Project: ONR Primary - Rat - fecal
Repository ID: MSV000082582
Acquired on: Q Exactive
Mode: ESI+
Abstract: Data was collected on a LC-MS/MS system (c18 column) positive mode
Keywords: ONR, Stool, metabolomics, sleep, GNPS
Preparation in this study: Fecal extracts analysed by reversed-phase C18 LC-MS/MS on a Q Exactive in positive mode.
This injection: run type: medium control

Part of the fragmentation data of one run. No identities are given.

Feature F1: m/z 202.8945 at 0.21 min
m/z, Abundance
56.9652, 23
84.9598, 294
88.9526, 424
102.9701, 22
103.9931, 17
106.9631, 39
118.9855, 21
135.9996, 118
136.9962, 224
154.0104, 35
155.0068, 94
156.9749, 34
162.0089, 21
163.9945, 136
164.9913, 236
174.9008, 31
174.9758, 34
179.9912, 32
185.0287, 19
190.9887, 30
191.9895, 586
192.9106, 126
192.9485, 34
192.9860, 1000
193.9877, 38
202.8953, 21

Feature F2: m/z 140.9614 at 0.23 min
m/z, Abundance
55.9458, 198
56.9652, 17
58.9981, 14
71.9404, 87
72.9374, 19
82.0138, 193
89.9507, 16
96.9718, 83
98.9751, 12
99.9351, 78
100.0243, 1000
101.0249, 36
112.9667, 356
113.9635, 21
116.9722, 42
117.9456, 198
118.0348, 312
118.9674, 15
119.0357, 14
123.0402, 25
130.9773, 97
135.9562, 151
136.0454, 12

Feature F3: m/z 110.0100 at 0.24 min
m/z, Abundance
56.9652, 38
58.9981, 18
68.9824, 545
69.9831, 39
82.0138, 264
83.0143, 19
86.9927, 816
87.9933, 51
100.0242, 718
101.0249, 56
105.0032, 1000
106.0038, 71
110.0081, 16

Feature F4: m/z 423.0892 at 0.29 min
m/z, Abundance
74.9185, 15
86.9473, 16
110.9749, 16
177.0078, 24
219.0181, 158
237.0281, 139
269.9689, 21
274.9743, 19
275.0038, 19
279.0386, 23
293.0170, 32
302.9713, 20
305.0180, 27
405.0384, 28
423.0893, 1000

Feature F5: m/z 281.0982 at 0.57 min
m/z, Abundance
80.0443, 56
81.8865, 75
123.0793, 136
134.0596, 104
158.2003, 67
176.0698, 82
235.1442, 273
281.1001, 1000

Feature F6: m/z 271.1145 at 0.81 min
m/z, Abundance
55.0434, 36
84.9598, 281
86.0601, 83
192.9113, 74
248.9018, 63
271.1148, 1000

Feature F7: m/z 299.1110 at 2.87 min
m/z, Abundance
67.0545, 551
81.0699, 546
83.0925, 335
91.0542, 527
95.0859, 413
105.0700, 684
109.0275, 404
115.0846, 385
119.0853, 441
133.1012, 550
151.0378, 417
161.0959, 483
213.0180, 454
253.1585, 803
259.0612, 691
280.1539, 1000

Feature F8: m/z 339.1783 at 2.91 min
m/z, Abundance
71.0494, 41
81.0698, 43
111.0803, 64
123.0801, 57
137.0596, 58
177.0545, 72
257.1555, 55
295.1150, 45
321.1625, 58
339.1787, 1000

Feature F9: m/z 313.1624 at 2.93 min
m/z, Abundance
79.0545, 48
83.0862, 58
107.0858, 80
137.0602, 50
151.0395, 54
153.0908, 116
157.1015, 61
161.0601, 70
174.8923, 46
175.1119, 95
181.0858, 108
182.8292, 55
183.0819, 51
218.0625, 49
221.1174, 122
245.0478, 63
249.1124, 104
253.0858, 103
281.0812, 120
313.1597, 1000

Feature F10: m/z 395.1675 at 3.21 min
m/z, Abundance
58.0610, 52
107.0486, 77
137.0592, 139
212.1556, 77
213.0920, 101
250.9120, 66
349.1602, 87
377.1599, 106
395.1630, 1000

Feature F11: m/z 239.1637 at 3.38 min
m/z, Abundance
67.0545, 650
69.0701, 496
71.0494, 252
71.0857, 288
79.0543, 279
81.0699, 270
87.0440, 356
91.0540, 308
93.0698, 392
95.0854, 503
97.0647, 369
99.0804, 281
105.0698, 397
109.1012, 579
113.0594, 351
115.0387, 256
119.0854, 766
123.0803, 464
133.1010, 418
137.0961, 415
147.1167, 257
161.1325, 331
175.1479, 475
177.1271, 360
193.1584, 478
203.1431, 333
221.1535, 1000
239.1617, 604

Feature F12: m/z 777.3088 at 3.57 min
m/z, Abundance
50.0789, 12
68.0484, 16
118.8776, 16
144.9501, 16
159.0417, 1000
160.0453, 19
175.0365, 495
220.0710, 20
337.0714, 19
356.1224, 35
397.1624, 161
427.1809, 19
700.8314, 19
777.3052, 76

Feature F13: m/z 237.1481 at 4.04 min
m/z, Abundance
57.0339, 75
71.0858, 129
79.0545, 76
81.0699, 114
93.0698, 80
95.0489, 78
95.0854, 158
97.0647, 76
99.0802, 73
105.0697, 75
107.0854, 73
109.0647, 127
119.0853, 69
121.0645, 88
121.1006, 73
125.0596, 238
137.0596, 257
139.0752, 548
159.1164, 68
163.1118, 70
173.1314, 61
177.1270, 78
181.1006, 96
191.1426, 86
195.1153, 144
201.1261, 61
219.1376, 130
237.1468, 1000

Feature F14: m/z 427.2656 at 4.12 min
m/z, Abundance
269.1356, 9
427.2662, 1000

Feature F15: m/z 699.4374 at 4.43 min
m/z, Abundance
121.0286, 45
229.0745, 194
247.0846, 79
269.1061, 58
287.1168, 21
333.1714, 83
351.1832, 106
352.1859, 18
353.2299, 40
369.1953, 1000
370.1994, 107
387.2060, 129
410.2196, 11

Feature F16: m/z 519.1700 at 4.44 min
m/z, Abundance
121.0283, 1000
137.0597, 243
248.0832, 333
260.0827, 135
261.0903, 136
276.0782, 63
277.0846, 124
288.0777, 184
289.0840, 129
290.0920, 66
291.1010, 220
293.0814, 150
306.0880, 344
307.0944, 260
308.1036, 335
319.0961, 164
321.1103, 379
322.1168, 146
325.1069, 150
334.0844, 140
335.0905, 68
337.1070, 138
338.1163, 119
349.1072, 596
350.1129, 239
366.1091, 137
369.1331, 129
381.1334, 640

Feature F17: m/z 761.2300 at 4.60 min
m/z, Abundance
82.9182, 40
121.0284, 1000
131.0491, 41
137.0595, 92
143.0752, 50
147.8465, 40
167.0700, 222
179.0700, 43
181.0495, 178
191.0701, 98
207.0647, 50
265.0861, 65
314.3509, 43
323.0894, 53
337.1067, 91
342.6723, 47
355.1198, 61
365.1013, 299
385.1284, 61
397.1288, 246
493.7383, 44

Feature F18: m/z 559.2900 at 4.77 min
m/z, Abundance
77.9928, 33
79.0544, 36
105.0698, 41
107.0862, 57
167.0714, 43
181.1209, 38
211.0944, 284
225.0746, 48
313.1414, 78
371.1827, 1000
372.1883, 42
435.8583, 38
559.2881, 362

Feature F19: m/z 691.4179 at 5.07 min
m/z, Abundance
55.0182, 10
105.0338, 12
202.8259, 12
267.1024, 13
284.0223, 14
323.1984, 58
337.1770, 443
338.1811, 29
341.2089, 61
353.1717, 16
355.1880, 1000
356.1906, 94
357.2040, 53
359.2195, 537
360.2219, 57

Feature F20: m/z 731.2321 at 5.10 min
m/z, Abundance
104.9370, 25
121.0285, 116
137.0594, 61
141.9417, 28
153.0549, 43
165.0550, 35
167.9883, 25
181.0497, 240
202.0971, 28
207.0659, 60
208.0735, 51
225.0758, 60
261.0920, 42
289.0864, 130
292.0748, 40
306.0886, 32
307.0948, 128
317.0829, 50
335.0911, 1000
336.0962, 209
349.1073, 56
350.1126, 41
367.1175, 847
368.1234, 63
369.2010, 44

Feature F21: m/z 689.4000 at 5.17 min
m/z, Abundance
81.0702, 23
133.1004, 20
137.0594, 21
167.0709, 62
188.8461, 19
279.7162, 22
301.9095, 24
337.1778, 278
338.1813, 33
349.9706, 19
354.1450, 23
355.1879, 856
356.1907, 189
357.2036, 1000
358.2074, 135

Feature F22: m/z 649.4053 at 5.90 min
m/z, Abundance
67.0544, 48
81.0699, 44
95.0856, 26
97.1010, 23
107.0856, 42
119.0157, 27
125.0952, 28
224.1612, 25
276.8541, 25
279.9989, 26
293.2076, 29
321.1823, 663
322.1841, 43
333.2035, 1000
334.2077, 37
339.1929, 376
340.1957, 38
433.9008, 28
574.5129, 31
632.2286, 25

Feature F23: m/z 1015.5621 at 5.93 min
m/z, Abundance
156.8151, 15
288.1338, 17
339.9506, 17
343.1641, 68
361.1750, 1000
362.1785, 101
362.2205, 19
479.0547, 18
592.5146, 18
684.7457, 18
699.3599, 101

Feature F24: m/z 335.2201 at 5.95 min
m/z, Abundance
59.0496, 131
69.0701, 72
71.0494, 72
81.0700, 163
89.0597, 245
93.0699, 89
95.0855, 76
105.0699, 96
109.1012, 121
119.0854, 87
121.1011, 67
131.0855, 94
133.1011, 69
145.1012, 104
147.1166, 57
157.1012, 68
159.1168, 265
193.1222, 53
197.1322, 59
199.1481, 54
201.1637, 466
213.1638, 185
243.2103, 52
253.1949, 84
259.1692, 107
271.2051, 156
317.2107, 86
335.2191, 1000

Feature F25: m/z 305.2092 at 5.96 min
m/z, Abundance
67.0545, 154
69.0702, 97
71.0859, 122
79.0544, 157
81.0700, 230
91.0542, 102
93.0699, 251
95.0856, 239
99.0803, 137
105.0699, 150
107.0853, 200
109.1010, 162
119.0854, 151
121.0647, 117
121.1011, 228
131.0854, 100
133.1014, 167
135.1167, 161
147.1167, 130
149.1324, 146
159.1170, 128
165.0910, 230
173.1323, 101
175.0752, 104
287.1696, 120
287.2000, 116
287.2361, 122
305.2092, 1000

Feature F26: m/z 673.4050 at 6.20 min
m/z, Abundance
81.0700, 13
95.0857, 11
109.1013, 10
151.1117, 12
217.0814, 27
341.2090, 29
353.1699, 13
355.1861, 1000
356.1899, 114
363.1902, 142

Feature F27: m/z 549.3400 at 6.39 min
m/z, Abundance
67.0545, 149
69.0702, 103
71.0860, 67
81.0702, 99
83.0856, 99
91.0543, 79
93.0699, 111
95.0496, 68
95.0854, 94
107.0856, 103
109.1016, 102
119.0855, 86
195.0996, 81
227.1281, 90
296.8595, 69
457.3600, 81
478.6675, 73
491.6546, 88
549.3437, 1000

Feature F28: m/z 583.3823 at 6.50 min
m/z, Abundance
51.8962, 51
57.0701, 61
67.0545, 111
71.0858, 75
81.0699, 141
91.0542, 68
95.0851, 107
97.1010, 77
107.0857, 119
109.1007, 93
125.0956, 87
189.1117, 88
211.0932, 113
269.1896, 76
314.1942, 77
339.2501, 87
395.2781, 153
583.3827, 1000

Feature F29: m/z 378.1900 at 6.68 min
m/z, Abundance
81.0702, 97
131.0003, 54
143.0003, 54
157.0156, 87
167.0367, 121
169.0156, 54
170.9949, 203
171.0316, 100
174.9901, 347
181.0521, 155
185.0107, 217
189.0054, 793
195.0673, 107
199.0263, 127
203.0210, 159
211.0265, 117
215.0212, 84
225.0418, 87
229.0367, 114
235.0997, 89
237.1138, 100
239.0571, 112
253.0735, 93
319.1943, 422
335.1508, 219
337.1669, 1000
337.2055, 508
338.1693, 118

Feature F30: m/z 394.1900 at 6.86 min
m/z, Abundance
71.0858, 91
95.0856, 42
97.1013, 38
107.0854, 47
116.9844, 39
131.0002, 118
143.0006, 97
145.0161, 111
167.0368, 155
169.0520, 37
170.9950, 249
173.0102, 53
174.9899, 415
185.0111, 108
187.0261, 48
189.0056, 1000
197.0475, 37
199.0257, 47
201.0418, 89
203.0212, 136
213.0423, 239
215.0582, 45
227.0579, 51
297.0988, 48
353.1623, 344
353.2016, 36
371.1734, 580
389.1814, 39

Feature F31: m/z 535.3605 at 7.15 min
m/z, Abundance
61.8898, 59
67.0546, 77
81.0699, 90
83.0858, 72
109.1012, 94
149.8489, 68
277.2615, 70
293.2100, 74
319.2227, 143
375.2529, 81
503.0841, 81
516.2466, 63
535.3643, 1000

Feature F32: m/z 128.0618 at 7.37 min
m/z, Abundance
52.9424, 22
55.0549, 35
55.9350, 159
59.9308, 58
64.9528, 18
67.0546, 27
70.9585, 33
82.0659, 25
85.0068, 337
86.9415, 156
88.9690, 27
94.0122, 24
104.9522, 121
118.9677, 127
128.0619, 1000

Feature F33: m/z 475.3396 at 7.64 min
m/z, Abundance
67.0546, 66
68.9875, 56
72.0165, 56
81.0700, 106
93.0696, 111
95.0852, 125
99.0804, 70
107.0860, 61
109.1012, 102
121.1017, 63
127.9169, 64
475.3423, 1000

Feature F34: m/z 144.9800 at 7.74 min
m/z, Abundance
62.9294, 184
103.9555, 125
120.9648, 24
121.9661, 1000
144.9821, 56

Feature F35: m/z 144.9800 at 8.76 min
m/z, Abundance
62.9294, 186
103.9555, 125
121.9661, 1000
122.9701, 10
144.9821, 59

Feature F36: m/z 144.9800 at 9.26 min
m/z, Abundance
62.9294, 166
103.9554, 122
121.9660, 1000
122.9699, 12
144.9820, 57

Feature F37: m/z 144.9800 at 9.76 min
m/z, Abundance
62.9294, 182
103.9555, 120
121.9661, 1000
122.9700, 12
144.9821, 61

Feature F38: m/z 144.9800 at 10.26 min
m/z, Abundance
62.9294, 177
103.9555, 118
121.9660, 1000
122.9698, 11
144.9820, 63

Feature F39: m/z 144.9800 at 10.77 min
m/z, Abundance
62.9294, 182
103.9554, 126
121.9660, 1000
122.9698, 12
144.9820, 59

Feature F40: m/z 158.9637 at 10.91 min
m/z, Abundance
90.9766, 1000
102.0914, 56

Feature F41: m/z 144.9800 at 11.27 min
m/z, Abundance
62.9294, 167
103.9554, 123
121.9660, 1000
122.9697, 14
144.9820, 56

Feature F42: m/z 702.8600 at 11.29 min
m/z, Abundance
90.9766, 707
135.9624, 81
156.8775, 78
158.9641, 678
160.2076, 72
197.1841, 81
226.9511, 1000
332.0580, 76
406.3163, 82
525.4711, 86

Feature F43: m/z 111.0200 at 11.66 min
m/z, Abundance
69.0449, 304
70.0653, 202
88.0043, 1000
97.0094, 360

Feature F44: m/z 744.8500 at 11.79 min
m/z, Abundance
64.9777, 534
90.9766, 55
158.9644, 49
200.9520, 1000
201.9556, 13
226.9512, 57
336.9265, 223
404.9136, 46

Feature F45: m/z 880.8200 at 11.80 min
m/z, Abundance
64.9777, 442
75.0010, 14
87.8665, 20
90.9766, 162
158.9645, 109
200.9521, 1000
226.9522, 117
336.9274, 223
338.9618, 19
404.9144, 30
632.5619, 19

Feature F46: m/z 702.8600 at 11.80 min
m/z, Abundance
90.9766, 600
158.9640, 605
226.9514, 1000
294.9388, 55
362.9266, 118

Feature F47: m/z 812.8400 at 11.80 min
m/z, Abundance
61.0917, 17
64.9777, 619
90.9768, 126
158.9640, 118
200.9519, 1000
226.9520, 74
336.9266, 281
404.9169, 45
731.3041, 24

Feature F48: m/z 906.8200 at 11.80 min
m/z, Abundance
57.9286, 27
90.9766, 475
91.9087, 50
130.9872, 31
158.9640, 608
226.9514, 1000
231.2797, 34
294.9402, 57
306.7785, 41
352.7324, 35
362.9258, 196
430.9130, 121
465.0354, 42
623.9275, 42
